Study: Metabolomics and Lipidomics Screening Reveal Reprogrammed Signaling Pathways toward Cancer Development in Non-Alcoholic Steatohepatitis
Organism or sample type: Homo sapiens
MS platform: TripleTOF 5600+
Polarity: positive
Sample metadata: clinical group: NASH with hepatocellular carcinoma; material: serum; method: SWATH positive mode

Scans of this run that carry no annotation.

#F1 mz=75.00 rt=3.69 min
53.001 13
53.037 7
55.053 11
56.048 9
57.054 7
58.064 8
59.048 100
60.043 40
60.062 5
61.034 28
65.038 5
69.043 16
69.068 5
70.065 4

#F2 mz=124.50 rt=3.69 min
56.049 10
58.065 34
59.048 11
59.071 10
65.039 15
69.069 36
70.064 18
77.038 12
84.043 13
86.095 100
91.053 29
110.033 12
118.085 34
119.035 16

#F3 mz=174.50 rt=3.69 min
77.039 18
91.055 65
95.050 28
107.050 10
119.050 67
123.045 69
136.077 100
137.078 20
147.045 30
149.024 13
162.112 16
165.056 55
166.058 8
169.037 14

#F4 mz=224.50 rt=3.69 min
57.070 15
70.066 18
91.055 16
129.068 22
142.086 23
149.024 48
159.069 18
165.055 22
169.037 21
203.055 30
204.064 63
205.158 100
219.175 39
220.184 49

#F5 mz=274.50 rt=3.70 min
57.069 4
86.097 7
121.029 7
132.101 8
137.046 9
149.023 100
150.027 12
150.078 10
205.086 6
226.044 8

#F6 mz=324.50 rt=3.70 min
132.101 27
136.075 16
137.044 21
164.921 18
165.053 33
174.993 23
176.062 35
182.079 100
192.041 32
203.054 28
204.064 58
226.042 71
242.019 54
301.142 16

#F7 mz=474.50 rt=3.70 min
147.064 28
221.084 36
226.044 28
242.020 29
281.053 21
341.015 100
342.018 35
343.013 23
369.122 32
429.087 84
430.089 34
445.122 64
446.123 57
447.117 32

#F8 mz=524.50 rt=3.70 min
221.084 22
226.044 16
242.019 24
281.052 100
282.053 24
283.048 18
415.039 24
416.038 19
503.106 64
504.112 36
505.105 21
519.133 72
520.139 21
521.136 16

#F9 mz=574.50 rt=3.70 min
112.893 24
192.039 20
208.033 21
224.080 29
226.045 83
242.016 100
248.026 23
306.846 21
313.289 25
441.915 25
550.208 22
551.209 28
551.504 34
563.531 23

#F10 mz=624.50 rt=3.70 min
221.083 27
242.018 17
266.996 11
281.049 12
355.068 60
356.070 26
357.059 11
371.104 10
575.428 14
610.179 100
611.182 62
612.185 36
613.174 21
614.184 11

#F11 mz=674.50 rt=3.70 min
220.040 39
221.083 45
226.045 48
242.023 77
281.047 53
341.019 74
342.011 30
355.077 70
356.069 41
429.085 71
430.095 100
431.081 60
432.096 31
661.439 28

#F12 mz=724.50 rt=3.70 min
204.062 67
220.034 88
226.042 43
242.019 81
558.975 44
610.835 46
632.152 59
655.879 48
705.854 50
708.603 50
708.876 50
710.567 50
712.567 100
712.820 62
